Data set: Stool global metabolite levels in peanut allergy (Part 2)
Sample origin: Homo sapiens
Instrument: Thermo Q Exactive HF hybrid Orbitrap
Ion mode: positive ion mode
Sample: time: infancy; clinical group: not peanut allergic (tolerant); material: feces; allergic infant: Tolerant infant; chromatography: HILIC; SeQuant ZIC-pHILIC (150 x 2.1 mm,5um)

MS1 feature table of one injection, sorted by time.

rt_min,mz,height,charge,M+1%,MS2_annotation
3.28,213.160,5.2e7,1,9,C11H21N2O2+
3.28,564.360,4.6e7,1,15,dodecaethylene glycol; C24H50O13 [M+NH4]+
3.28,171.149,3.2e7,1,6,
3.28,609.388,2.3e6,1,22,
3.28,496.306,1.0e6,2,57,
3.28,540.328,5.7e5,2,70,
3.30,496.302,1.1e6,2,52,
3.30,518.320,9.3e5,2,39,
3.30,210.113,9.3e5,1,7,
3.30,408.312,8.9e5,1,34,
3.30,562.344,5.5e5,2,52,
3.33,476.307,1.4e8,1,20,
3.33,520.333,9.2e7,1,17,undecaethylene glycol; C22H46O12 [M+NH4]+
3.33,484.365,9.1e5,1,36,
3.33,279.171,7.4e5,1,26,
3.33,175.090,7.3e5,-,-,
3.36,432.281,1.4e8,1,18,
3.36,468.369,3.3e6,1,28,C27H50NO5+
3.36,452.277,1.1e6,2,43,
3.36,587.289,9.6e5,1,25,
3.36,294.155,9.3e5,-,-,
3.36,594.333,7.6e5,-,-,
3.36,518.315,7.4e5,2,66,
3.39,221.074,4.9e6,1,8,2-(4-Morpholinyl)benzothiazole; C11H12N2OS [M+H]+
3.39,474.290,9.9e5,1,21,
3.39,375.290,6.9e5,-,-,
3.39,193.144,5.8e5,-,-,
3.39,415.254,5.6e5,1,10,
3.42,388.254,9.7e7,1,14,C16H34O9 [M+NH4]+
3.42,591.318,1.3e7,1,25,
3.42,357.279,1.2e7,1,12,
3.42,785.591,1.2e6,1,55,
3.42,410.325,1.1e6,1,19,
3.42,430.266,6.9e5,-,-,
3.42,802.620,6.8e5,1,47,
3.42,179.064,6.7e5,-,-,
3.45,589.303,1.2e7,1,22,
3.45,245.186,1.1e7,1,6,
3.45,593.335,2.8e6,1,31,
3.45,157.134,1.8e6,-,-,
3.45,312.129,1.3e6,-,-,
3.45,816.599,1.1e6,-,-,
3.45,484.362,8.7e5,-,-,
3.45,371.228,7.3e5,-,-,
3.45,470.383,7.0e5,1,33,
3.45,309.206,6.9e5,-,-,
3.45,470.386,6.5e5,1,35,
3.45,159.113,6.1e5,-,-,
3.45,156.139,5.7e5,-,-,
3.45,203.118,5.6e5,-,-,
3.49,424.306,6.7e7,1,21,C24H42NO5+
3.49,344.228,3.1e7,1,7,C14H30O8 [M+NH4]+
3.49,830.577,2.4e6,1,46,
3.49,353.248,2.3e6,1,21,
3.49,389.269,2.0e6,1,20,
3.52,300.202,1.1e7,1,6,C12H26O7 [M+NH4]+
3.52,184.061,8.9e5,-,-,
3.52,490.283,6.3e5,1,28,
3.52,283.175,6.0e5,-,-,
3.55,832.595,9.0e6,1,46,
3.55,407.280,5.3e6,1,19,C24H39O5+
3.55,256.175,3.4e6,1,6,
3.55,815.568,1.9e6,1,54,
3.55,446.261,1.7e6,1,12,
3.55,239.149,1.2e6,-,-,
3.55,898.571,1.2e6,1,64,
3.55,490.287,9.1e5,1,19,
3.55,303.170,7.9e5,1,23,
3.58,426.322,1.9e8,1,25,C24H44NO5+
3.58,834.610,5.0e7,1,38,
3.58,373.274,4.1e7,1,16,
3.58,355.263,3.0e7,1,17,
3.58,817.583,2.5e7,1,38,C48H81O10+
3.58,231.171,5.2e6,1,7,ValylIsoleucine; C11H22N2O3 [M+H]+
3.58,402.285,4.0e6,1,16,
3.58,358.259,2.6e6,1,12,
3.58,402.234,1.3e6,1,13,
3.58,371.259,1.2e6,-,-,
3.58,356.244,9.6e5,1,26,
3.58,639.459,8.8e5,1,31,
3.58,799.575,8.7e5,1,51,
3.58,314.233,7.3e5,1,17,
3.58,187.144,5.8e5,1,10,
3.58,423.275,5.4e5,-,-,
3.58,434.257,5.4e5,1,25,
3.61,391.285,3.7e6,1,17,cholic acid; C24H40O5 [M+H-H2O]+
3.61,408.311,9.8e5,1,23,
3.61,303.171,5.6e5,1,32,
3.61,358.208,5.3e5,1,18,
3.71,408.312,6.6e5,-,-,
3.77,212.149,7.1e5,-,-,
3.80,195.123,1.6e6,-,-,
3.80,145.097,1.3e6,1,5,
3.80,186.113,8.0e5,1,11,
3.83,114.092,1.3e7,1,3,C6H12NO+
3.83,212.095,4.8e6,1,5,
3.83,132.102,2.2e6,-,-,
3.83,217.155,1.4e6,-,-,
3.83,143.118,1.1e6,1,6,
3.83,188.128,8.3e5,1,8,
